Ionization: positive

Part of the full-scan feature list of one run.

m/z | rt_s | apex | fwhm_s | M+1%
648.657 | 919 | 2.3e1 | 5 | -
595.618 | 919 | 2.3e1 | 5 | -
480.460 | 919 | 2.2e1 | 7 | -
527.545 | 919 | 2.0e1 | 7 | -
646.626 | 919 | 1.9e1 | 4 | -
481.308 | 919 | 1.3e1 | 5 | -
503.359 | 919 | 1.1e1 | 4 | -
594.598 | 920 | 4.5e1 | 5 | -
536.525 | 920 | 4.5e1 | 16 | -
634.637 | 920 | 3.0e1 | 9 | 58
690.702 | 920 | 1.6e1 | 4 | -
528.551 | 920 | 1.5e1 | 3 | -
540.555 | 920 | 4.3e1 | 4 | -
562.541 | 920 | 4.2e1 | 10 | -
564.557 | 920 | 4.1e1 | 4 | -
245.881 | 920 | 3.9e1 | 5 | -
496.490 | 920 | 3.6e1 | 4 | -
622.627 | 920 | 3.0e1 | 6 | -
558.509 | 920 | 2.6e1 | 12 | -
591.576 | 920 | 2.2e1 | 7 | -
584.505 | 920 | 1.9e1 | 10 | -
714.691 | 920 | 1.4e1 | 6 | -
637.660 | 920 | 1.4e1 | 4 | -
102.094 | 920 | 1.1e1 | 6 | -
422.373 | 920 | 1.0e1 | 5 | -
140.965 | 921 | 3.3e1 | 5 | -
614.561 | 921 | 2.0e1 | 6 | -
621.617 | 921 | 1.8e1 | 3 | -
607.598 | 921 | 1.8e1 | 6 | -
668.616 | 921 | 1.5e1 | 7 | -
552.547 | 921 | 4.4e1 | 6 | -
714.478 | 921 | 3.2e1 | 8 | -
556.575 | 921 | 2.0e1 | 5 | -
688.676 | 921 | 1.9e1 | 9 | -
586.537 | 921 | 1.6e1 | 6 | -
357.271 | 921 | 1.4e1 | 6 | -
241.891 | 922 | 3.4e1 | 5 | -
616.578 | 922 | 2.4e1 | 3 | -
795.583 | 922 | 2.1e1 | 10 | -
577.550 | 922 | 2.0e1 | 6 | -
572.527 | 922 | 1.8e1 | 3 | -
590.571 | 922 | 3.0e1 | 2 | -
507.274 | 922 | 2.6e1 | 5 | -
645.622 | 922 | 2.1e1 | 8 | -
612.564 | 922 | 2.0e1 | 5 | -
109.521 | 922 | 1.4e1 | 19 | -
282.907 | 922 | 1.3e1 | 5 | -
928.232 | 922 | 1.2e1 | 5 | -
156.994 | 923 | 2.2e1 | 15 | -
498.514 | 923 | 2.2e1 | 6 | -
704.716 | 923 | 1.8e1 | 5 | -
715.195 | 923 | 1.6e1 | 5 | -
109.523 | 923 | 1.2e1 | 6 | -
102.126 | 923 | 1.1e1 | 8 | -
429.311 | 923 | 1.0e1 | 4 | -
499.508 | 923 | 1.0e1 | 5 | -
510.508 | 923 | 3.8e1 | 34 | -
578.560 | 923 | 3.6e1 | 7 | -
582.596 | 923 | 3.6e1 | 12 | 50
520.490 | 923 | 3.4e1 | 11 | -
553.554 | 923 | 3.1e1 | 6 | -
338.351 | 923 | 2.9e1 | 6 | -
142.996 | 923 | 2.8e1 | 8 | -
581.587 | 923 | 2.0e1 | 8 | -
523.503 | 923 | 1.8e1 | 10 | -
595.605 | 923 | 1.7e1 | 7 | -
780.566 | 923 | 1.1e1 | 5 | -
662.662 | 924 | 3.4e1 | 2 | -
114.017 | 924 | 2.7e1 | 13 | -
511.511 | 924 | 2.4e1 | 7 | -
518.482 | 924 | 2.3e1 | 5 | -
484.494 | 924 | 1.9e1 | 13 | -
670.621 | 924 | 1.5e1 | 4 | -
513.512 | 924 | 1.3e1 | 5 | -
524.522 | 924 | 4.4e1 | 11 | -
522.506 | 924 | 3.5e1 | 6 | -
620.623 | 924 | 3.4e1 | 4 | -
554.575 | 924 | 3.3e1 | 4 | -
602.568 | 924 | 3.0e1 | 18 | -
508.495 | 924 | 3.0e1 | 4 | -
800.541 | 924 | 2.6e1 | 8 | -
100.961 | 924 | 2.2e1 | 16 | -
561.513 | 924 | 2.2e1 | 4 | -
509.490 | 924 | 1.5e1 | 4 | -
648.651 | 925 | 3.5e1 | 5 | -
674.452 | 925 | 2.9e1 | 21 | -
549.528 | 925 | 2.5e1 | 7 | -
644.618 | 925 | 2.1e1 | 3 | -
674.675 | 925 | 2.0e1 | 7 | -
687.675 | 925 | 1.1e1 | 5 | -
490.442 | 925 | 1.1e1 | 6 | -
631.613 | 925 | 1.0e1 | 4 | -
591.572 | 925 | 2.1e1 | 7 | -
635.636 | 925 | 2.0e1 | 3 | -
466.446 | 925 | 2.0e1 | 6 | -
547.509 | 925 | 1.8e1 | 7 | -
401.304 | 925 | 1.6e1 | 4 | -
505.252 | 925 | 1.2e1 | 4 | -
653.673 | 925 | 1.2e1 | 5 | -
799.552 | 926 | 4.3e1 | 7 | -
551.542 | 926 | 3.5e1 | 6 | -
603.572 | 926 | 1.9e1 | 5 | -
468.463 | 926 | 1.4e1 | 4 | -
112.085 | 926 | 1.2e1 | 3 | -
128.954 | 926 | 1.0e1 | 5 | -
548.529 | 926 | 4.5e1 | 6 | -
526.543 | 926 | 3.9e1 | 6 | -
508.486 | 926 | 3.3e1 | 5 | -
660.657 | 926 | 2.3e1 | 9 | -
619.599 | 926 | 2.3e1 | 4 | -
672.662 | 926 | 2.3e1 | 5 | -
137.970 | 926 | 1.9e1 | 11 | -
608.623 | 927 | 3.6e1 | 6 | -
245.887 | 927 | 3.5e1 | 6 | -
616.583 | 927 | 3.5e1 | 3 | -
630.599 | 927 | 2.8e1 | 8 | -
640.688 | 927 | 1.0e1 | 5 | -
622.623 | 927 | 3.6e1 | 6 | -
313.911 | 927 | 2.5e1 | 6 | -
666.691 | 927 | 1.7e1 | 12 | -
618.601 | 928 | 3.2e1 | 8 | -
593.583 | 928 | 2.4e1 | 5 | -
664.673 | 928 | 2.2e1 | 8 | -
656.614 | 928 | 2.1e1 | 10 | -
647.653 | 928 | 1.3e1 | 5 | -
481.457 | 928 | 1.2e1 | 5 | -
519.473 | 928 | 1.1e1 | 5 | -
927.242 | 928 | 1.0e1 | 4 | -
799.540 | 928 | 3.9e1 | 14 | -
648.654 | 928 | 2.8e1 | 4 | -
676.675 | 928 | 2.8e1 | 7 | -
609.628 | 928 | 1.8e1 | 6 | -
663.666 | 928 | 1.8e1 | 5 | -
584.502 | 928 | 1.6e1 | 4 | -
593.595 | 928 | 1.6e1 | 6 | -
715.494 | 928 | 1.6e1 | 4 | -
512.524 | 929 | 3.5e1 | 21 | -
632.613 | 929 | 3.2e1 | 9 | -
560.526 | 929 | 3.2e1 | 9 | -
740.545 | 929 | 2.5e1 | 8 | -
525.519 | 929 | 2.2e1 | 10 | -
758.568 | 929 | 1.8e1 | 5 | -
559.504 | 929 | 1.8e1 | 5 | -
101.970 | 929 | 1.4e1 | 3 | -
445.328 | 929 | 1.3e1 | 5 | -
145.962 | 929 | 4.4e1 | 11 | -
245.885 | 929 | 3.7e1 | 6 | -
660.644 | 929 | 3.1e1 | 5 | 56
506.476 | 929 | 2.3e1 | 9 | -
399.314 | 929 | 1.5e1 | 9 | -
502.341 | 929 | 1.4e1 | 6 | -
668.616 | 929 | 1.2e1 | 6 | -
613.550 | 929 | 9.1e0 | 4 | -
606.603 | 930 | 3.8e1 | 9 | -
651.662 | 930 | 2.3e1 | 5 | -
623.623 | 930 | 2.1e1 | 6 | -
183.972 | 930 | 1.9e1 | 4 | -
357.268 | 930 | 1.8e1 | 4 | -
598.631 | 930 | 1.2e1 | 4 | -
586.540 | 931 | 3.0e1 | 6 | -
650.664 | 931 | 2.7e1 | 8 | -
480.461 | 931 | 2.2e1 | 5 | -
570.603 | 931 | 2.0e1 | 8 | -
256.915 | 931 | 2.0e1 | 9 | -
633.626 | 931 | 2.0e1 | 4 | -
621.633 | 931 | 1.7e1 | 6 | -
456.461 | 931 | 1.6e1 | 10 | -
136.026 | 931 | 1.1e1 | 4 | -
714.473 | 931 | 4.2e1 | 7 | -
574.545 | 931 | 4.1e1 | 12 | -
636.645 | 931 | 3.8e1 | 13 | -
496.493 | 931 | 3.6e1 | 15 | -
646.630 | 931 | 3.0e1 | 6 | -
567.571 | 931 | 2.6e1 | 18 | -
537.523 | 931 | 2.5e1 | 5 | -
484.490 | 931 | 1.9e1 | 3 | -
117.961 | 931 | 1.7e1 | 6 | -
507.480 | 931 | 1.6e1 | 3 | -
468.459 | 931 | 1.5e1 | 9 | -
606.596 | 932 | 4.6e1 | 4 | -
644.622 | 932 | 3.2e1 | 7 | -
582.597 | 932 | 3.0e1 | 7 | -
715.217 | 932 | 2.3e1 | 7 | -
649.637 | 932 | 2.0e1 | 5 | -
533.493 | 932 | 2.0e1 | 4 | -
354.936 | 932 | 1.0e1 | 6 | -
592.580 | 932 | 4.6e1 | 9 | -
548.522 | 932 | 4.2e1 | 8 | 51
652.673 | 932 | 3.1e1 | 4 | -
630.607 | 932 | 3.1e1 | 9 | -
607.609 | 932 | 2.3e1 | 4 | -
117.965 | 932 | 1.7e1 | 8 | -
167.993 | 932 | 1.6e1 | 11 | -
486.505 | 932 | 1.2e1 | 5 | -
545.488 | 932 | 1.2e1 | 6 | -
510.505 | 933 | 3.3e1 | 6 | -
589.557 | 933 | 2.7e1 | 5 | -
558.502 | 933 | 2.1e1 | 5 | -
163.996 | 933 | 1.6e1 | 13 | -
650.445 | 933 | 1.6e1 | 5 | -
